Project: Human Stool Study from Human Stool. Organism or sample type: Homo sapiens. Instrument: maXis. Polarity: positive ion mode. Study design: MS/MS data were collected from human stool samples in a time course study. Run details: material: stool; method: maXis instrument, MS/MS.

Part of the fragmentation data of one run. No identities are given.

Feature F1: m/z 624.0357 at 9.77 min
# Ion m/z	Rel. Int.
245.938	3
268.932	2
287.951	2
289.943	4
291.930	2
329.964	2
331.952	3
351.957	4
393.976	3
413.972	3
415.973	4
455.986	5
457.990	3
475.997	6
477.990	9
478.970	3
540.005	17
541.008	4
558.017	6
559.016	2
622.031	100
624.036	4

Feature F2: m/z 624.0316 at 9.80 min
# Ion m/z	Rel. Int.
331.955	2
351.958	3
393.967	2
413.980	2
415.970	5
455.983	3
457.980	2
475.994	3
477.984	8
540.009	13
541.009	2
558.017	6
622.028	100
622.143	3
624.033	3

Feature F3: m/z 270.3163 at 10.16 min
# Ion m/z	Rel. Int.
97.990	6
109.061	9
119.083	8
130.013	11
132.966	7
133.971	8
149.083	7
153.925	8
154.891	9
154.938	7
160.117	6
160.917	7
174.930	9
177.023	6
186.219	38
187.107	9
187.231	10
193.914	8
225.035	7
229.084	9
268.062	8
270.315	100

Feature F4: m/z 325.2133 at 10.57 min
# Ion m/z	Rel. Int.
95.091	13
119.086	12
123.119	15
125.092	13
138.134	12
157.101	15
168.004	18
177.164	14
186.217	12
188.152	12
201.228	13
205.924	12
213.172	15
242.987	12
244.930	17
267.038	13
267.161	19
283.168	14
290.253	12
317.272	14
323.251	16
325.215	100

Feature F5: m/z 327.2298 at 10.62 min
# Ion m/z	Rel. Int.
95.088	2
107.093	3
115.064	2
125.059	3
133.013	2
144.013	2
149.068	2
157.095	2
168.088	3
187.172	4
189.086	2
192.888	3
209.209	2
259.212	3
269.146	3
269.300	3
277.205	4
305.077	3
309.257	3
314.012	3
325.215	14
327.230	100

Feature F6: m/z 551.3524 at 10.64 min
# Ion m/z	Rel. Int.
109.104	9
140.061	9
184.886	14
214.017	10
217.044	9
231.152	10
231.984	10
263.196	10
268.837	9
301.138	12
302.824	10
327.222	11
335.163	9
355.184	9
408.063	10
449.297	10
493.382	17
536.551	17
547.948	9
549.254	9
549.354	10
551.350	100

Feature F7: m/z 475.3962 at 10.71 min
# Ion m/z	Rel. Int.
121.011	15
137.009	83
140.066	11
153.003	54
154.995	16
155.017	25
163.090	12
171.012	47
172.011	28
173.011	19
193.028	10
221.105	13
223.118	25
223.166	10
229.144	10
239.110	21
284.048	10
376.453	14
391.306	26
414.157	11
473.345	100
475.397	21

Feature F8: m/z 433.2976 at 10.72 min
# Ion m/z	Rel. Int.
139.009	13
174.986	14
178.999	36
194.995	47
197.013	41
197.048	13
197.974	16
198.992	26
199.993	15
200.984	14
210.989	30
213.006	68
214.004	18
214.985	47
217.001	15
229.001	100
247.011	19
281.100	18
289.099	19
297.103	17
355.183	15
431.167	14

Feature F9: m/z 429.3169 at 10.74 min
# Ion m/z	Rel. Int.
116.971	17
133.051	42
136.030	16
142.982	18
149.045	30
150.045	36
167.053	58
168.058	16
169.046	21
180.981	37
198.988	22
213.009	38
229.003	19
233.045	17
240.884	17
259.158	17
276.098	16
306.185	17
347.832	17
387.214	16
400.211	18
429.318	100

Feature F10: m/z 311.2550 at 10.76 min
# Ion m/z	Rel. Int.
98.061	55
103.055	65
107.092	67
111.079	56
116.107	100
119.079	56
126.090	60
128.986	73
129.076	66
136.978	65
142.123	71
142.149	63
151.109	55
163.121	56
163.157	75
195.144	55
197.163	62
211.972	65
229.030	55
238.042	56
238.110	61
291.123	58

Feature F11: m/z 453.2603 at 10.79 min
# Ion m/z	Rel. Int.
101.043	17
135.114	14
140.061	17
145.014	13
155.177	14
199.160	13
209.048	14
217.006	13
270.073	13
280.016	13
281.138	13
285.077	15
299.141	13
327.198	15
353.258	14
359.238	14
413.263	19
432.259	12
435.377	16
451.247	12
451.331	19
453.259	100

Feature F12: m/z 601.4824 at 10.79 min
# Ion m/z	Rel. Int.
165.001	30
179.000	37
179.999	25
180.980	49
182.990	23
194.996	86
196.980	23
197.012	53
198.990	31
211.996	25
213.005	72
214.986	57
229.001	63
231.000	23
247.011	45
267.090	56
281.102	25
283.086	31
321.247	52
598.884	35
599.412	25
601.484	100

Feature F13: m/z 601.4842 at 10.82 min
# Ion m/z	Rel. Int.
164.986	17
179.001	61
180.980	40
194.995	53
196.975	26
197.012	52
198.992	42
210.991	24
213.005	61
214.006	23
214.989	25
229.002	100
230.982	17
232.998	28
247.008	35
249.075	25
265.088	19
267.091	31
281.109	18
283.092	31
321.247	27
601.484	94

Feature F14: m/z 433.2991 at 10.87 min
# Ion m/z	Rel. Int.
164.985	62
179.000	88
180.001	30
180.981	48
194.995	77
196.977	26
197.010	96
198.011	40
198.991	80
210.991	39
213.006	39
214.986	70
216.996	25
229.001	100
230.001	24
230.992	30
232.998	42
247.009	33
251.043	46
267.087	36
283.083	22
433.303	35

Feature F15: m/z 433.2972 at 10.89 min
# Ion m/z	Rel. Int.
164.984	23
179.000	49
180.000	26
180.981	39
194.996	75
197.011	59
198.991	46
210.991	23
213.005	82
214.986	81
216.990	20
229.002	100
229.998	20
230.987	23
230.998	25
231.009	30
232.996	24
247.012	36
248.010	25
251.049	31
267.094	31
431.180	22

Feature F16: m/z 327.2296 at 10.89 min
# Ion m/z	Rel. Int.
89.860	10
95.091	14
111.083	9
116.100	8
149.137	9
170.107	9
215.136	9
234.987	14
240.884	8
245.024	9
247.242	9
251.929	8
257.273	9
263.041	9
265.254	11
269.982	8
277.037	10
285.276	19
303.289	13
304.286	10
325.212	13
327.229	100

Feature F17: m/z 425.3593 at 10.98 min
# Ion m/z	Rel. Int.
133.050	21
149.043	100
150.046	21
160.990	24
167.055	51
172.986	16
173.011	15
174.989	38
176.984	32
179.000	16
181.054	14
185.010	23
189.005	51
191.004	16
199.000	19
199.029	15
205.015	20
221.072	14
359.215	17
379.218	15
397.223	20
425.356	39

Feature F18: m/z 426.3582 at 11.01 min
# Ion m/z	Rel. Int.
133.049	32
147.012	15
149.046	100
150.046	17
155.018	11
157.018	10
164.997	9
167.055	68
168.056	9
169.032	12
174.991	14
176.982	9
178.006	9
183.044	9
185.005	9
185.063	12
187.005	14
198.998	9
259.106	10
324.329	10
361.193	10
426.361	12

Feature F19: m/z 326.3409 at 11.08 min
# Ion m/z	Rel. Int.
103.069	8
114.108	9
115.962	14
118.988	8
135.075	8
195.171	8
203.893	11
204.089	9
210.897	14
222.875	8
233.893	13
234.979	8
249.911	8
249.999	8
269.927	9
277.013	8
283.144	9
284.297	54
285.308	11
318.196	9
324.381	8
326.341	100

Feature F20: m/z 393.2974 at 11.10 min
# Ion m/z	Rel. Int.
116.986	6
124.970	3
143.000	4
145.012	4
149.023	100
150.028	13
155.004	4
157.014	7
158.995	9
167.037	10
173.009	8
174.990	9
177.001	4
184.991	4
185.011	3
185.041	3
189.009	12
199.026	5
311.177	3
327.159	3
347.170	3
393.299	11

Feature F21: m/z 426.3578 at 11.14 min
# Ion m/z	Rel. Int.
118.966	13
130.998	10
133.051	20
135.046	15
135.114	11
149.045	100
150.048	23
154.999	10
158.972	17
167.054	83
177.021	11
178.998	19
187.006	12
189.001	12
191.006	12
200.998	11
225.100	11
289.109	14
346.184	12
361.189	11
424.219	11
426.361	19

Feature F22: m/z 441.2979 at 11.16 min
# Ion m/z	Rel. Int.
102.966	8
130.065	9
134.996	8
142.944	8
144.989	7
171.039	8
175.034	9
176.987	7
179.140	15
181.058	7
187.044	7
205.007	9
217.199	9
245.086	9
261.165	7
314.830	9
315.158	15
333.140	8
402.275	8
439.365	12
439.514	11
441.300	100

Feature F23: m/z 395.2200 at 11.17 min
# Ion m/z	Rel. Int.
116.976	24
143.001	19
145.016	27
156.979	23
157.016	23
158.996	61
167.034	21
170.995	36
173.010	52
174.990	100
176.988	32
185.010	32
189.006	52
191.003	21
191.016	24
195.068	23
199.004	21
199.026	21
209.082	20
347.191	26
349.185	21
367.196	21

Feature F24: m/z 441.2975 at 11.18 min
# Ion m/z	Rel. Int.
105.032	12
123.112	13
141.990	13
144.994	17
172.990	19
173.133	12
174.982	22
184.044	12
189.012	27
201.017	24
203.004	15
268.108	12
302.154	13
315.158	27
321.962	13
322.227	14
331.827	13
387.271	12
421.365	12
438.513	23
439.394	25
441.295	100

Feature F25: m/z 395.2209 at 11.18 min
# Ion m/z	Rel. Int.
116.972	31
131.001	52
142.999	39
145.015	28
153.020	28
156.978	39
158.995	40
167.038	49
170.994	72
173.010	56
174.988	81
176.986	48
177.004	51
185.011	30
187.011	38
189.005	100
191.005	31
199.026	37
313.163	37
331.175	34
348.196	28
367.195	35

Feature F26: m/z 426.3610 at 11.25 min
# Ion m/z	Rel. Int.
100.084	11
118.981	15
133.053	30
149.045	100
150.044	23
154.997	13
157.022	12
167.055	63
168.057	20
169.007	11
171.001	12
174.989	12
176.990	12
185.014	13
187.004	12
190.995	13
201.024	11
203.023	12
243.061	13
308.199	11
379.216	16
426.363	12

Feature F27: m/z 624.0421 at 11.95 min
# Ion m/z	Rel. Int.
125.994	2
247.929	2
331.958	3
351.960	2
393.966	4
413.980	4
415.975	4
455.988	3
475.991	5
477.991	5
478.988	2
540.009	14
541.004	3
558.015	8
559.021	2
622.030	100
624.038	3

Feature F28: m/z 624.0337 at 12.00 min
# Ion m/z	Rel. Int.
287.945	2
290.930	3
331.955	2
371.962	3
393.968	2
413.976	4
415.971	6
455.989	4
475.991	4
477.987	7
540.006	18
540.998	3
558.022	8
622.029	100
624.029	4

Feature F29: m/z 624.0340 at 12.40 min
# Ion m/z	Rel. Int.
289.946	2
290.932	3
331.955	3
351.959	3
393.968	3
413.973	2
415.970	2
455.991	5
457.992	2
475.994	5
477.989	6
540.004	19
558.017	6
622.030	100
622.123	6
624.035	2

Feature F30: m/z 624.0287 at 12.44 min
# Ion m/z	Rel. Int.
287.951	2
289.949	5
331.954	3
351.957	3
393.972	6
413.976	3
415.967	3
455.984	4
475.999	5
477.990	10
540.006	17
558.015	5
622.029	100
624.033	4
